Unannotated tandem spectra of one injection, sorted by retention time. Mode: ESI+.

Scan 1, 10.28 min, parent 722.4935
      m/z    I(rel)
 495.2639       206
 496.2725        78
 551.3241       290
 552.3270        92
 607.3867       120
 608.3964        63
 663.4431        51
 664.4587        32
 685.4330       999
 686.4412        67

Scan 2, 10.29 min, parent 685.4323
      m/z    I(rel)
 685.4322       999

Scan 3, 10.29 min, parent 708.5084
      m/z    I(rel)
 439.1986       193
 495.2622       999
 496.2672       262
 497.2762        58
 551.3228       872
 552.3247       312
 607.3896       773
 608.3887       330
 663.4500       357
 664.4482       164

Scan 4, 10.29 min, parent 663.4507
      m/z    I(rel)
 383.1466        99
 439.1989       366
 495.1830       122
 495.2621       999
 496.2709       372
 551.2758       125
 551.3219       383
 552.3269       186
 607.3785       281
 608.4005       136

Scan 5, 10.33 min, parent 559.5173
      m/z    I(rel)
  96.0762        59
 105.0403        73
 123.0401        68
 184.9763        76
 187.1042        57
 226.9445        90
 255.0601        88
 290.0567        65
 445.1488        67
 559.5122       999

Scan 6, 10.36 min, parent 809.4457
      m/z    I(rel)
 175.0324        94
 216.9144        83
 218.9216        74
 239.1086        50
 553.2029       168
 554.2266        54
 559.5255        58
 583.2518       193
 584.2602        99
 809.4471       999

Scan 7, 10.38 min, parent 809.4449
      m/z    I(rel)
 106.9663        76
 162.9980        62
 184.8886        83
 209.0781        64
 285.8175        58
 553.2114       172
 583.2466       383
 584.2624       106
 685.4428        84
 809.4439       999

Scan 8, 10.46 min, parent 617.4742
      m/z    I(rel)
 137.0636        37
 195.0047        37
 243.0172        36
 415.9253        44
 559.5134       999
 560.5123       310
 561.5169        91
 614.4266        45
 615.4489        46
 615.5791       139

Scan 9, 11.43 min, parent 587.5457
      m/z    I(rel)
 106.9641        50
 162.0446        48
 176.9988        46
 183.0608        48
 216.9263        85
 306.1277        45
 473.3137        44
 519.2570        58
 586.0399        46
 587.5430       999

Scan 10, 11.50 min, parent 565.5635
      m/z    I(rel)
 158.9612       148
 226.9493       229
 281.2997        67
 282.2777       999
 283.2818       119
 299.3024       100
 309.3236       125
 310.3104       766
 311.3128       213
 327.3325       193

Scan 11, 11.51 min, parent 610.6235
      m/z    I(rel)
 281.2962       218
 282.2777       999
 283.2744       170
 299.3066       324
 309.3297       138
 310.2721        80
 310.3092       863
 311.3134       127
 327.3337       304
 328.3358       158

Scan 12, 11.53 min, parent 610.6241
      m/z    I(rel)
 281.2917       221
 282.2777       999
 283.2771       217
 299.3085       376
 309.3262       319
 310.3079       624
 311.3141       185
 327.3382       471
 328.3298        52
 566.5696        55

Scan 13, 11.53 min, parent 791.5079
      m/z    I(rel)
 158.9622       239
 184.8886        62
 213.9860        65
 226.9516       268
 288.1503        77
 587.5430       999
 588.5564       332
 589.5463        96
 591.4083        60
 748.9153        64

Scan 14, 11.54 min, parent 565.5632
      m/z    I(rel)
 158.9622       120
 226.9503       135
 281.2884       136
 282.2784       999
 283.2794       275
 299.3051       140
 309.3245       149
 310.3089       978
 311.3109       194
 327.3332       116

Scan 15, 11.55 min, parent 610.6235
      m/z    I(rel)
 281.2986       310
 282.2802       999
 283.2863       290
 299.3094       245
 300.3198       108
 309.3310       223
 310.3125       905
 327.3374       485
 565.5635       210
 566.5766        92

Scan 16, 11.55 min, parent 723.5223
      m/z    I(rel)
 175.0264        62
 226.9006        73
 353.1383        61
 551.2910        58
 587.4619        79
 587.5474       999
 588.5549       397
 589.5502       149
 652.4433        62
 685.4446       180

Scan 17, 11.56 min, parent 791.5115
      m/z    I(rel)
 103.0042        57
 205.0536        60
 222.9532        65
 226.9480       273
 242.0246        58
 310.0921        63
 343.2157        65
 392.1056        58
 587.5448       999
 588.5558       221

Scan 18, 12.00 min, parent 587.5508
      m/z    I(rel)
 156.9995        96
 175.0349        71
 177.0622        99
 205.0436        72
 226.9574       101
 233.0381        61
 315.1407        61
 331.0038        59
 395.1286        61
 587.5476       999

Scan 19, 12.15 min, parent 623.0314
      m/z    I(rel)
 331.9584       163
 351.9653       195
 393.9695       170
 415.9740       177
 455.9843       289
 475.9950       220
 477.9883       645
 540.0025       999
 558.0199       410
 623.0344       944

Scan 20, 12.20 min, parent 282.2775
      m/z    I(rel)
  96.0911        63
 107.0613        63
 161.0857        71
 221.2271        67
 223.2043        76
 240.2316        83
 240.2686       999
 241.2680       178
 264.2037        65
 282.2796       137

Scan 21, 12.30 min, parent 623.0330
      m/z    I(rel)
 351.9607       170
 393.9630       199
 413.9739       162
 415.9708       217
 455.9812       196
 475.9928       277
 477.9854       449
 540.0034       999
 558.0186       314
 623.0324       807

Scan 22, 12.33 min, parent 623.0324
      m/z    I(rel)
 351.9601       110
 393.9700       193
 413.9775       189
 415.9743       163
 455.9865       150
 475.9896       154
 477.9848       340
 540.0051       931
 558.0180       281
 623.0308       999

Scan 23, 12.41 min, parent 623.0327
      m/z    I(rel)
 331.9508       124
 393.9700       245
 413.9751       161
 415.9718       154
 455.9889       190
 475.9934       252
 477.9876       437
 540.0062       999
 558.0185       329
 623.0322       815

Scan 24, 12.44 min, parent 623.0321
      m/z    I(rel)
 393.9701       261
 413.9759       145
 415.9712       143
 455.9856       200
 475.9906       202
 477.9876       385
 540.0048       999
 541.0055       136
 558.0160       316
 623.0326       947

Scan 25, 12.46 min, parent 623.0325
      m/z    I(rel)
 393.9708       186
 413.9773       144
 415.9713       146
 455.9875       196
 475.9921       209
 477.9905       365
 540.0059       999
 541.0114       128
 558.0170       331
 623.0330       869

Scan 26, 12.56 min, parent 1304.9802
      m/z    I(rel)
 622.0267        54
 683.9471       132
 685.9432        63
 701.9625       999
 702.9628       102
 703.9594       500
 704.9653        59
 711.9534       169
 724.9814        58
1304.9746       153

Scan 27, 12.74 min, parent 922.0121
      m/z    I(rel)
 117.0703        34
 282.8829        61
 292.9254        38
 301.1448        47
 622.0332       109
 677.9846        48
 721.9452        48
 739.9702        44
 839.0524        40
 922.0141       999

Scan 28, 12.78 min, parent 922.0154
      m/z    I(rel)
 251.9102        34
 264.8758        33
 282.8816       147
 301.1426        71
 576.7402        33
 622.0297        54
 705.9811        42
 739.9826        61
 789.9803        79
 922.0139       999

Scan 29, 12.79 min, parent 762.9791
      m/z    I(rel)
 455.9821       139
 540.0057       184
 598.0143       271
 602.0204       469
 622.0259       215
 647.9517       155
 677.9665       999
 695.9733       615
 721.9461       512
 739.9730       417

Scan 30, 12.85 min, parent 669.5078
      m/z    I(rel)
 331.9585        40
 475.9897        29
 477.9878       110
 540.0046        62
 558.0205        32
 602.0161        64
 622.0314       999
 623.0289       113
 624.0288        55
 641.0049        36

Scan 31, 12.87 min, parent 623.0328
      m/z    I(rel)
 393.9694       243
 413.9755       139
 415.9705       135
 455.9857       197
 475.9928       248
 477.9888       392
 540.0049       999
 541.0070       122
 558.0161       320
 623.0327       919

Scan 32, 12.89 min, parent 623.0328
      m/z    I(rel)
 393.9703       237
 413.9762       136
 415.9736       128
 455.9875       202
 475.9944       237
 477.9887       394
 540.0068       999
 541.0087       126
 558.0161       316
 623.0331       946

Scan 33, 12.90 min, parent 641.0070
      m/z    I(rel)
 317.9882       143
 381.0188       118
 536.6318       107
 549.7673       118
 561.9946        97
 602.0161       999
 603.0306       119
 622.0092       123

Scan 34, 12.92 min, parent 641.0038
      m/z    I(rel)
 331.9611        89
 448.7883        93
 495.9146        93
 582.0193        94
 582.9957        86
 601.9601       123
 602.0205       999
 603.0339       175
 622.0336       117
 637.9969        85

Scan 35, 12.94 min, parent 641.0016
      m/z    I(rel)
 179.9268       126
 408.8192       142
 498.2914       142
 540.0197       185
 542.0070       170
 602.0243       999
 603.0406       129
 604.0381       159
 619.9675       148
 640.9984       336

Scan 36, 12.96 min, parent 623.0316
      m/z    I(rel)
 331.9527       116
 393.9689       218
 413.9757       163
 415.9722       144
 455.9859       184
 475.9928       226
 477.9890       368
 540.0060       999
 558.0170       326
 623.0320       948

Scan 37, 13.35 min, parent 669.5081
      m/z    I(rel)
 268.9933        39
 313.9107        37
 540.0120        83
 602.0259       193
 603.0645        46
 621.9579        57
 622.0263       999
 623.0279       237
 624.0381        35
 648.5074        34

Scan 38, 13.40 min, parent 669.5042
      m/z    I(rel)
 131.0883        35
 539.9645        35
 540.0233        77
 558.0132        60
 602.0262       126
 621.9402        72
 622.0271       999
 623.0378       304
 640.9973        44
 648.9744        37

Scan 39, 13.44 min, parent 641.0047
      m/z    I(rel)
 165.0205        55
 478.0048        84
 540.0045        66
 562.0053        67
 582.0144        76
 582.0494        57
 602.0226       999
 603.0344       153

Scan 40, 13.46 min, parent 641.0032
      m/z    I(rel)
 250.0853        56
 354.8706        56
 455.9967        53
 477.9968        62
 562.0201        59
 582.0228        95
 601.9416        87
 602.0212       999
 603.0248       117
 641.0047       281

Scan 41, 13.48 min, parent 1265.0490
      m/z    I(rel)
 533.1490        43
 622.0191       111
 644.0046       999
 644.9914        74
 645.0270       132
 776.8393        50
 892.8715        58
1126.7100        48

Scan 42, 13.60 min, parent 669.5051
      m/z    I(rel)
 270.9861        63
 283.9541        63
 415.9694        69
 455.9914        72
 520.0010        91
 540.0095       217
 582.0197        80
 602.0148       178
 622.0231       999
 623.0359       282

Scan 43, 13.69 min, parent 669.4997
      m/z    I(rel)
 476.0067        75
 477.9901        67
 518.0031        65
 539.9968        71
 540.0257        84
 602.0300       159
 603.0095        74
 621.9568        60
 622.0287       999
 623.0342       136

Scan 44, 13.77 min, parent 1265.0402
      m/z    I(rel)
 245.1125        71
 353.8462        55
 616.7928        59
 622.0140       124
 643.9196        60
 644.0101       999
 645.0040       176
 646.0157        86
 750.8323        50
1046.2069        59

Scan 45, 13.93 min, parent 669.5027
      m/z    I(rel)
 188.9743        51
 393.9722        80
 413.9739        54
 455.9938        55
 538.0182        52
 540.0008       177
 602.0276        96
 622.0341       999
 623.0397       111
 624.0391        67

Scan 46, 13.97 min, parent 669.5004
      m/z    I(rel)
 224.9860        45
 330.8871        47
 540.0124       121
 557.9883        52
 602.0266       117
 609.9107        41
 622.0258       999
 623.0275       108
 640.9893        53
 648.9908        51

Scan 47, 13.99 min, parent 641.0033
      m/z    I(rel)
 455.9966        61
 477.9862        41
 581.9739        40
 582.0299        69
 601.9354        77
 602.0274       999
 603.0359       161
 621.9278        47
 622.0455        36
 641.0020        95

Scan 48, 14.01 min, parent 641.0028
      m/z    I(rel)
 477.9891        47
 540.0231        65
 541.9802        57
 582.0120        97
 601.9458        47
 602.0250       999
 603.0344       107
 637.9470        44
 638.9955        51
 641.0117        65

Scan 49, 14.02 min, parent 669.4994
      m/z    I(rel)
 113.9763        41
 480.0025        47
 526.8274        41
 601.9413        43
 602.0274       132
 622.0242       999
 622.9622        52
 623.0330       143
 638.9857        52
 648.9794        64

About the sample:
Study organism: Coral
MS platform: Q Exactive
Data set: Coral Organelles
Tags: Coral, non-targted metabolomics
